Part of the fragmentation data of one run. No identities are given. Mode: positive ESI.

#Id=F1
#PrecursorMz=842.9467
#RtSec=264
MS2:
> '397.313': 17
> '415.319': 100
> '416.317': 22
> '433.330': 69
> '434.335': 29
> '451.336': 11
> '469.352': 34
> '470.356': 9
> '473.325': 33
> '474.325': 9
> '486.379': 22
> '487.374': 8
> '491.330': 43
> '492.335': 13
> '495.280': 10
> '513.282': 13
> '531.305': 11
> '549.315': 11
> '566.339': 29
> '567.338': 8
> '571.288': 23
> '572.299': 10

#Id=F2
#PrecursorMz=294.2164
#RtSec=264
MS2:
> '113.094': 10
> '152.077': 8
> '161.096': 7
> '176.080': 8
> '182.130': 22
> '194.129': 23
> '196.144': 18
> '197.139': 7
> '204.117': 8
> '206.126': 11
> '219.137': 8
> '220.142': 18
> '233.156': 9
> '234.160': 7
> '236.174': 17
> '262.123': 9
> '262.186': 100
> '263.193': 16
> '276.206': 22
> '277.217': 9
> '292.203': 7
> '294.212': 33

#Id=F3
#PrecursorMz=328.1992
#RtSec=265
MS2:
> '115.053': 5
> '117.069': 23
> '118.073': 3
> '137.060': 4
> '147.077': 29
> '148.081': 4
> '162.069': 4
> '194.125': 8
> '196.114': 5
> '196.142': 13
> '226.130': 4
> '240.117': 4
> '241.113': 3
> '253.120': 20
> '254.127': 9
> '268.182': 6
> '296.116': 7
> '296.174': 100
> '297.176': 24
> '328.202': 7

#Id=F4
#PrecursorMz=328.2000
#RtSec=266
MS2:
> '110.094': 4
> '115.051': 5
> '117.068': 16
> '119.086': 4
> '147.078': 28
> '148.086': 3
> '194.128': 6
> '196.143': 10
> '240.112': 8
> '253.120': 12
> '254.123': 8
> '268.178': 9
> '296.175': 100
> '297.176': 23
> '298.185': 6
> '328.202': 7

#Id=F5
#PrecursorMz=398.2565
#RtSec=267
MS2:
> '130.053': 33
> '144.075': 15
> '172.060': 20
> '182.074': 14
> '196.096': 19
> '199.111': 14
> '200.092': 33
> '221.131': 15
> '223.142': 15
> '238.137': 13
> '239.139': 17
> '241.156': 19
> '264.135': 17
> '265.146': 14
> '280.167': 37
> '312.188': 41
> '314.206': 25
> '322.203': 30
> '348.219': 18
> '396.212': 15
> '396.248': 25
> '398.253': 100

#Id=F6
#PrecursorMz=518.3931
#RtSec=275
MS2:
> '107.084': 10
> '133.103': 9
> '145.100': 10
> '159.116': 15
> '189.157': 11
> '209.050': 12
> '211.148': 11
> '213.162': 19
> '215.176': 13
> '227.181': 17
> '253.164': 10
> '253.195': 35
> '281.225': 13
> '367.300': 42
> '385.308': 100
> '386.309': 21
> '403.321': 16
> '443.251': 13
> '461.270': 18
> '462.285': 9
> '486.374': 11
> '518.388': 94

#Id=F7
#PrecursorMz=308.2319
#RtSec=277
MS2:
> '96.085': 8
> '107.080': 8
> '113.099': 10
> '119.084': 8
> '140.083': 10
> '151.104': 7
> '152.085': 7
> '182.124': 10
> '189.106': 8
> '194.122': 17
> '196.138': 15
> '206.129': 13
> '208.142': 15
> '210.158': 8
> '219.122': 7
> '236.168': 8
> '246.121': 7
> '247.182': 7
> '276.204': 100
> '277.179': 11
> '277.210': 32
> '308.232': 46

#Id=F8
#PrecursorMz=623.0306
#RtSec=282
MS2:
> '287.947': 7
> '289.943': 7
> '290.919': 6
> '329.955': 5
> '331.948': 14
> '333.948': 6
> '351.962': 9
> '353.960': 6
> '373.964': 5
> '393.972': 24
> '413.975': 13
> '415.969': 12
> '416.965': 6
> '455.986': 23
> '457.976': 10
> '475.995': 22
> '477.990': 33
> '540.005': 100
> '541.012': 10
> '558.016': 31
> '559.019': 5
> '623.033': 90

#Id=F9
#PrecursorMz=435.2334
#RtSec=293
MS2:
> '107.089': 8
> '117.069': 13
> '131.087': 11
> '133.102': 9
> '137.054': 7
> '144.076': 9
> '149.108': 9
> '163.110': 7
> '167.086': 10
> '171.120': 7
> '185.130': 8
> '193.102': 7
> '213.169': 7
> '251.145': 8
> '304.196': 7
> '320.198': 15
> '352.213': 12
> '402.266': 9
> '406.269': 9
> '410.200': 9
> '433.233': 28
> '435.235': 100

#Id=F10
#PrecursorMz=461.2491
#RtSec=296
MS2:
> '135.055': 6
> '144.079': 5
> '159.079': 6
> '171.117': 6
> '184.072': 17
> '196.145': 8
> '202.053': 25
> '203.068': 6
> '205.088': 9
> '292.125': 6
> '300.162': 9
> '328.156': 77
> '329.162': 21
> '330.152': 5
> '346.172': 9
> '354.131': 10
> '354.202': 5
> '382.198': 27
> '383.201': 7
> '430.262': 9
> '459.237': 25
> '461.250': 100

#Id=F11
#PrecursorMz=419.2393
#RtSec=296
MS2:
> '105.069': 10
> '107.051': 12
> '121.100': 11
> '132.084': 11
> '137.044': 17
> '140.073': 8
> '143.086': 13
> '159.117': 11
> '181.109': 11
> '185.126': 11
> '203.065': 9
> '239.150': 10
> '255.163': 9
> '289.140': 10
> '303.162': 10
> '322.237': 13
> '358.203': 27
> '386.195': 16
> '390.275': 17
> '417.179': 11
> '417.222': 18
> '419.238': 100

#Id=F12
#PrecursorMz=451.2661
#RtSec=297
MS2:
> '117.073': 48
> '119.085': 60
> '121.100': 58
> '131.082': 63
> '145.098': 45
> '152.060': 69
> '152.076': 56
> '157.101': 48
> '161.094': 55
> '163.068': 66
> '171.104': 55
> '211.149': 46
> '213.159': 60
> '225.165': 46
> '255.207': 47
> '256.201': 55
> '304.227': 46
> '312.155': 47
> '367.264': 61
> '379.304': 86
> '421.283': 52
> '449.249': 100

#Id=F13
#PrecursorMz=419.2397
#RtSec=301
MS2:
> '95.086': 7
> '105.073': 14
> '107.084': 7
> '109.064': 8
> '131.081': 14
> '133.068': 10
> '147.116': 8
> '155.080': 7
> '160.078': 9
> '164.070': 7
> '172.116': 7
> '177.124': 7
> '183.116': 8
> '205.118': 7
> '225.115': 7
> '262.116': 11
> '263.132': 9
> '386.241': 7
> '390.275': 12
> '400.224': 8
> '417.231': 15
> '419.236': 100

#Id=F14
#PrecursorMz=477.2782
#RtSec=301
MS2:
> '95.087': 7
> '109.059': 4
> '115.042': 4
> '121.097': 4
> '126.066': 5
> '168.141': 4
> '171.103': 4
> '184.072': 7
> '188.120': 4
> '225.132': 4
> '419.238': 4
> '445.247': 4
> '445.281': 4
> '447.275': 5
> '448.275': 4
> '463.271': 6
> '474.221': 4
> '475.231': 14
> '475.281': 5
> '475.318': 7
> '475.357': 4
> '477.278': 100

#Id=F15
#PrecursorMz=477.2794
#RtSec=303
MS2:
> '107.086': 3
> '137.047': 3
> '151.111': 3
> '162.098': 3
> '184.072': 12
> '187.114': 3
> '189.117': 3
> '199.154': 2
> '259.135': 3
> '269.132': 4
> '347.158': 4
> '381.316': 4
> '445.208': 3
> '447.257': 3
> '448.273': 5
> '463.282': 3
> '474.223': 3
> '475.171': 2
> '475.235': 4
> '475.271': 6
> '475.329': 5
> '477.280': 100

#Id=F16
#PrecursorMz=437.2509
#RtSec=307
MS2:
> '105.071': 9
> '117.068': 9
> '129.055': 9
> '131.077': 10
> '133.063': 11
> '143.084': 11
> '159.119': 14
> '161.065': 10
> '161.093': 9
> '161.129': 17
> '167.084': 12
> '181.093': 14
> '184.069': 10
> '205.122': 9
> '220.127': 12
> '227.174': 9
> '278.181': 9
> '322.224': 10
> '404.283': 12
> '435.223': 29
> '435.273': 19
> '437.245': 100

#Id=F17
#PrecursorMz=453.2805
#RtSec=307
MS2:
> '95.085': 8
> '105.068': 8
> '119.085': 6
> '143.079': 6
> '145.102': 8
> '159.078': 6
> '171.113': 7
> '183.116': 6
> '184.066': 9
> '185.092': 6
> '201.076': 5
> '201.162': 6
> '207.121': 6
> '251.154': 6
> '255.211': 5
> '320.195': 8
> '352.217': 12
> '381.305': 5
> '420.252': 6
> '451.227': 13
> '451.270': 21
> '453.281': 100

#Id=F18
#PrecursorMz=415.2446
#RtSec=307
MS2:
> '105.070': 13
> '107.049': 19
> '109.068': 10
> '133.066': 9
> '133.100': 13
> '143.087': 13
> '145.103': 14
> '147.074': 9
> '149.058': 9
> '151.105': 9
> '155.085': 13
> '157.069': 14
> '159.074': 11
> '161.119': 11
> '161.132': 11
> '177.093': 10
> '183.113': 15
> '189.122': 9
> '281.224': 10
> '397.213': 10
> '413.227': 15
> '415.238': 100

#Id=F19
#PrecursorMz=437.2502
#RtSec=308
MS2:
> '105.062': 8
> '109.064': 13
> '117.069': 21
> '137.045': 24
> '143.076': 11
> '147.078': 13
> '147.116': 13
> '149.127': 8
> '153.037': 10
> '169.101': 14
> '184.072': 16
> '187.074': 10
> '197.131': 11
> '199.108': 9
> '215.137': 10
> '217.120': 8
> '237.153': 8
> '335.143': 9
> '403.218': 8
> '404.285': 18
> '435.238': 33
> '437.249': 100

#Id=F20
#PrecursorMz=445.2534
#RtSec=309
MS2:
> '119.084': 6
> '126.088': 7
> '133.099': 8
> '145.101': 12
> '151.110': 7
> '154.084': 6
> '157.104': 9
> '184.074': 7
> '187.115': 6
> '203.145': 6
> '215.160': 6
> '217.127': 6
> '233.110': 9
> '245.108': 7
> '315.156': 6
> '383.159': 7
> '388.227': 7
> '443.138': 7
> '443.174': 8
> '443.209': 12
> '443.288': 9
> '445.253': 100

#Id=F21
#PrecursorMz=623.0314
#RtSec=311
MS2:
> '184.070': 12
> '269.934': 5
> '289.942': 11
> '290.932': 8
> '329.958': 8
> '331.953': 14
> '333.950': 5
> '351.956': 8
> '353.956': 7
> '393.971': 23
> '413.976': 16
> '415.968': 16
> '455.986': 15
> '456.986': 6
> '457.984': 8
> '475.994': 30
> '477.989': 42
> '540.005': 100
> '541.014': 17
> '558.019': 35
> '559.025': 5
> '623.031': 98

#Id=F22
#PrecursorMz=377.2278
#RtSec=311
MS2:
> '105.068': 65
> '107.084': 52
> '117.067': 100
> '119.076': 48
> '129.063': 57
> '131.083': 72
> '135.082': 39
> '143.085': 79
> '145.099': 53
> '149.093': 57
> '151.094': 47
> '157.107': 38
> '171.078': 47
> '171.113': 40
> '173.122': 72
> '181.100': 44
> '183.116': 70
> '185.085': 42
> '195.114': 48
> '209.137': 57
> '211.143': 42
> '344.237': 45

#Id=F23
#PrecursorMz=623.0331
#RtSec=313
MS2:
> '184.073': 9
> '269.939': 6
> '289.940': 10
> '290.918': 5
> '331.952': 16
> '349.964': 7
> '351.953': 7
> '353.956': 5
> '373.958': 6
> '393.968': 20
> '413.973': 17
> '415.974': 14
> '455.984': 19
> '457.979': 6
> '475.991': 20
> '477.990': 39
> '478.995': 6
> '540.005': 100
> '541.008': 10
> '558.021': 37
> '602.015': 4
> '623.029': 79

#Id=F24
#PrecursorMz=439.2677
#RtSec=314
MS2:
> '109.064': 16
> '117.068': 17
> '129.067': 29
> '135.044': 14
> '143.087': 15
> '145.105': 19
> '157.097': 18
> '158.097': 15
> '159.078': 17
> '161.087': 15
> '169.100': 15
> '171.079': 16
> '171.117': 30
> '181.098': 23
> '184.073': 36
> '189.129': 22
> '199.108': 32
> '211.103': 17
> '225.127': 18
> '231.136': 20
> '250.153': 14
> '437.251': 100

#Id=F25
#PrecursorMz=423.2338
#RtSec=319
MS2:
> '105.066': 2
> '107.083': 3
> '128.062': 3
> '129.066': 3
> '135.080': 3
> '135.113': 3
> '147.080': 3
> '147.118': 2
> '149.096': 4
> '157.075': 2
> '171.111': 2
> '177.133': 2
> '181.100': 2
> '183.113': 2
> '184.073': 7
> '187.108': 2
> '194.130': 3
> '390.276': 7
> '391.286': 3
> '421.209': 6
> '421.254': 17
> '423.232': 100

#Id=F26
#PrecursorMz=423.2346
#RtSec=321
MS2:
> '105.068': 29
> '114.064': 15
> '119.086': 24
> '129.068': 17
> '131.071': 19
> '135.084': 18
> '143.084': 15
> '145.099': 22
> '149.097': 20
> '157.101': 19
> '159.079': 15
> '171.120': 21
> '182.104': 16
> '184.070': 17
> '189.127': 15
> '197.130': 17
> '199.109': 19
> '331.254': 25
> '390.254': 17
> '421.253': 57
> '421.314': 17
> '423.236': 100

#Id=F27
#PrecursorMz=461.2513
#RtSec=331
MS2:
> '105.069': 3
> '125.000': 5
> '130.087': 4
> '137.044': 6
> '145.099': 5
> '173.133': 4
> '184.072': 100
> '185.075': 6
> '331.264': 4
> '459.263': 11
> '461.251': 54

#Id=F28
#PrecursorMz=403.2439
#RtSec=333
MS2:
> '105.069': 15
> '107.084': 11
> '109.098': 12
> '117.069': 15
> '129.068': 19
> '133.104': 13
> '147.117': 13
> '157.102': 16
> '159.114': 24
> '161.096': 10
> '161.130': 17
> '173.135': 19
> '181.099': 12
> '183.117': 12
> '184.071': 30
> '185.133': 14
> '189.127': 19
> '199.143': 20
> '211.149': 15
> '225.165': 11
> '365.333': 12
> '403.244': 100

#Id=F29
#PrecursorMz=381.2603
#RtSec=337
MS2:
> '107.087': 26
> '117.071': 14
> '119.084': 13
> '121.100': 12
> '129.060': 16
> '131.072': 22
> '131.083': 23
> '133.103': 18
> '137.059': 19
> '147.082': 20
> '157.105': 14
> '161.120': 14
> '163.113': 16
> '165.124': 14
> '173.132': 12
> '181.100': 14
> '184.073': 100
> '213.152': 13
> '289.203': 17
> '337.283': 22
> '379.203': 28
> '381.259': 88

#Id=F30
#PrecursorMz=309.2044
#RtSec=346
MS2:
> '105.060': 8
> '108.081': 13
> '111.044': 9
> '121.100': 7
> '124.069': 7
> '131.076': 9
> '135.120': 8
> '137.057': 100
> '149.132': 7
> '158.106': 6
> '162.092': 7
> '187.120': 7
> '195.120': 7
> '203.182': 7
> '222.122': 6
> '237.230': 7
> '249.174': 9
> '250.215': 32
> '251.250': 8
> '262.218': 13
> '278.207': 12
> '280.276': 15

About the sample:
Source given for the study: animalia
Instrument: maXis
Preparation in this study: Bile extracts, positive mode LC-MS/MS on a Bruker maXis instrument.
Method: positive mode LC-MS/MS, maXis
Material: bile
Data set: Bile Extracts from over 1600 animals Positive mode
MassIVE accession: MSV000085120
